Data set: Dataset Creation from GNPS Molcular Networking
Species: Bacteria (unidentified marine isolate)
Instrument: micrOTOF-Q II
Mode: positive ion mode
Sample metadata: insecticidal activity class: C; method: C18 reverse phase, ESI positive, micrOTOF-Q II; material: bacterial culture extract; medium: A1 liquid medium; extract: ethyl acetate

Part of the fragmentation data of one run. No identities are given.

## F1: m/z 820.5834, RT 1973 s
173.889, Intensität 2
230.286, Intensität 4
286.084, Intensität 3
291.218, Intensität 2
309.259, Intensität 2
580.197, Intensität 3
698.445, Intensität 2
723.213, Intensität 2
810.195, Intensität 2
820.580, Intensität 100

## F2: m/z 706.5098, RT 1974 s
123.111, Intensität 3
133.093, Intensität 2
669.439, Intensität 7
670.437, Intensität 3
686.542, Intensität 4
702.577, Intensität 2
703.566, Intensität 6
704.474, Intensität 30
704.819, Intensität 2
706.514, Intensität 100

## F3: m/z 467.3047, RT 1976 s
97.094, Intensität 2
116.050, Intensität 18
156.140, Intensität 6
172.115, Intensität 10
271.139, Intensität 2
368.244, Intensität 13
369.264, Intensität 2
465.232, Intensität 4
465.363, Intensität 2
467.308, Intensität 100

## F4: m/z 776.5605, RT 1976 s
332.331, Intensität 1
404.286, Intensität 1
545.364, Intensität 1
569.690, Intensität 1
684.917, Intensität 1
700.798, Intensität 1
772.469, Intensität 1
774.653, Intensität 1
776.556, Intensität 100

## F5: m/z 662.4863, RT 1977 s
465.335, Intensität 2
625.414, Intensität 5
659.554, Intensität 2
660.453, Intensität 14
660.928, Intensität 2
662.489, Intensität 100

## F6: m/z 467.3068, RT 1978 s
116.051, Intensität 38
117.053, Intensität 1
118.053, Intensität 2
156.139, Intensität 11
172.118, Intensität 13
174.108, Intensität 2
368.236, Intensität 11
369.235, Intensität 4
370.248, Intensität 2
467.307, Intensität 100

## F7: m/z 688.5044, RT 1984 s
668.542, Intensität 1
685.558, Intensität 2
686.564, Intensität 2
686.853, Intensität 1
688.504, Intensität 100

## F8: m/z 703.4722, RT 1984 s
346.755, Intensität 1
459.289, Intensität 1
624.417, Intensität 1
683.515, Intensität 1
684.532, Intensität 2
685.542, Intensität 2
699.683, Intensität 1
700.553, Intensität 3
701.568, Intensität 4
703.477, Intensität 100

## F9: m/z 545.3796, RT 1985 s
133.091, Intensität 1
278.921, Intensität 1
296.324, Intensität 1
299.344, Intensität 1
342.298, Intensität 1
373.217, Intensität 1
542.503, Intensität 2
543.393, Intensität 2
543.633, Intensität 1
545.382, Intensität 100

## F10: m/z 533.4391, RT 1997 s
277.268, Intensität 12
298.343, Intensität 8
364.805, Intensität 13
418.266, Intensität 10
447.377, Intensität 8
472.093, Intensität 8
489.427, Intensität 11
505.820, Intensität 12
530.403, Intensität 68
531.407, Intensität 100

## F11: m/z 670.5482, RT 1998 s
133.083, Intensität 1
279.181, Intensität 2
301.274, Intensität 18
302.275, Intensität 2
345.300, Intensität 2
389.334, Intensität 1
407.334, Intensität 3
447.359, Intensität 6
653.511, Intensität 1
670.546, Intensität 100

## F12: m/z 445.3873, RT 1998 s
258.088, Intensität 14
277.302, Intensität 82
305.798, Intensität 27
359.048, Intensität 41
401.403, Intensität 32
429.370, Intensität 100
431.362, Intensität 96
443.360, Intensität 80

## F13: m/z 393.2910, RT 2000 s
121.036, Intensität 16
135.115, Intensität 14
281.176, Intensität 24
295.262, Intensität 18
299.295, Intensität 21
309.803, Intensität 23
375.348, Intensität 15
376.334, Intensität 14
391.293, Intensität 17
393.294, Intensität 100

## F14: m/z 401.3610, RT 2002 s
108.108, Intensität 44
259.140, Intensität 34
277.252, Intensität 51
281.238, Intensität 38
289.164, Intensität 30
295.216, Intensität 71
300.261, Intensität 46
340.973, Intensität 41
365.308, Intensität 70
399.315, Intensität 100

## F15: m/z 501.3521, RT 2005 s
102.120, Intensität 2
117.051, Intensität 1
121.063, Intensität 1
251.834, Intensität 1
290.183, Intensität 1
346.202, Intensität 1
358.404, Intensität 1
485.331, Intensität 1
499.397, Intensität 4
501.353, Intensität 100

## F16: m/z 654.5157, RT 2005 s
311.291, Intensität 100
312.296, Intensität 30
357.341, Intensität 3
371.218, Intensität 4
637.482, Intensität 18
638.488, Intensität 10
639.506, Intensität 15
640.501, Intensität 5
652.486, Intensität 5
654.510, Intensität 17

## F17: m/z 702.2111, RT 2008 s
285.009, Intensität 27
355.070, Intensität 41
356.076, Intensität 34
371.104, Intensität 100
372.102, Intensität 33
429.082, Intensität 40
445.121, Intensität 27
446.121, Intensität 27
683.525, Intensität 23
700.558, Intensität 62

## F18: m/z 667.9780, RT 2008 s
273.189, Intensität 12
301.274, Intensität 100
349.249, Intensität 15
389.253, Intensität 16
407.333, Intensität 28
447.313, Intensität 14
505.322, Intensität 22
506.353, Intensität 11
556.394, Intensität 9
621.416, Intensität 11

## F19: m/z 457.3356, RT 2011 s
109.088, Intensität 3
120.045, Intensität 4
147.034, Intensität 4
148.971, Intensität 3
218.060, Intensität 4
401.258, Intensität 3
419.401, Intensität 4
442.360, Intensität 4
455.367, Intensität 55
457.342, Intensität 100

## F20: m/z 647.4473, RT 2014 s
54.912, Intensität 3
97.029, Intensität 4
265.184, Intensität 3
271.199, Intensität 4
295.189, Intensität 5
354.275, Intensität 3
629.450, Intensität 4
644.491, Intensität 4
645.459, Intensität 21
647.446, Intensität 100

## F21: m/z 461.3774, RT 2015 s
115.060, Intensität 32
133.086, Intensität 46
301.146, Intensität 47
309.231, Intensität 33
316.297, Intensität 34
333.033, Intensität 31
361.301, Intensität 37
417.235, Intensität 55
445.385, Intensität 100
459.348, Intensität 80

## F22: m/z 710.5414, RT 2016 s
109.095, Intensität 3
285.279, Intensität 6
299.245, Intensität 3
311.295, Intensität 3
339.328, Intensität 4
341.322, Intensität 4
567.420, Intensität 3
665.513, Intensität 6
707.496, Intensität 5
710.546, Intensität 100

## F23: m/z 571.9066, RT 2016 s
129.069, Intensität 17
273.202, Intensität 19
317.180, Intensität 67
335.208, Intensität 15
371.221, Intensität 100
372.224, Intensität 22
390.293, Intensität 16
484.309, Intensität 20
505.329, Intensität 21
569.446, Intensität 29

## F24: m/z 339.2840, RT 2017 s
296.275, Intensität 1
305.199, Intensität 1
314.760, Intensität 1
322.269, Intensität 1
324.210, Intensität 1
339.284, Intensität 100

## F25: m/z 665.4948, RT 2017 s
283.257, Intensität 63
291.221, Intensität 54
311.298, Intensität 100
312.295, Intensität 94
389.252, Intensität 61
407.294, Intensität 56
447.297, Intensität 94
465.330, Intensität 62
505.325, Intensität 55
621.417, Intensität 66

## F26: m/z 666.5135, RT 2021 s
273.188, Intensität 11
291.228, Intensität 10
311.297, Intensität 38
371.235, Intensität 8
389.255, Intensität 8
407.294, Intensität 10
447.293, Intensität 17
563.374, Intensität 9
621.481, Intensität 20
666.518, Intensität 100

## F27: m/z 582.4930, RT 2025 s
299.294, Intensität 11
301.274, Intensität 64
302.285, Intensität 18
303.288, Intensität 8
307.216, Intensität 9
319.260, Intensität 9
359.313, Intensität 27
360.333, Intensität 10
565.475, Intensität 12
582.495, Intensität 100

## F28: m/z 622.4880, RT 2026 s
269.253, Intensität 63
301.279, Intensität 89
327.203, Intensität 76
339.324, Intensität 66
345.309, Intensität 49
403.334, Intensität 69
421.334, Intensität 60
577.463, Intensität 100
578.456, Intensität 56
620.459, Intensität 65

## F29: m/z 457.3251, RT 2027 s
103.069, Intensität 4
107.078, Intensität 3
134.093, Intensität 3
143.084, Intensität 3
321.967, Intensität 3
351.190, Intensität 3
366.296, Intensität 4
426.420, Intensität 4
427.352, Intensität 4
455.370, Intensität 100

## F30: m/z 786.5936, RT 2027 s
264.190, Intensität 12
285.724, Intensität 13
307.213, Intensität 13
319.743, Intensität 14
334.241, Intensität 13
334.765, Intensität 14
371.306, Intensität 31
735.729, Intensität 15
771.578, Intensität 24
786.590, Intensität 100
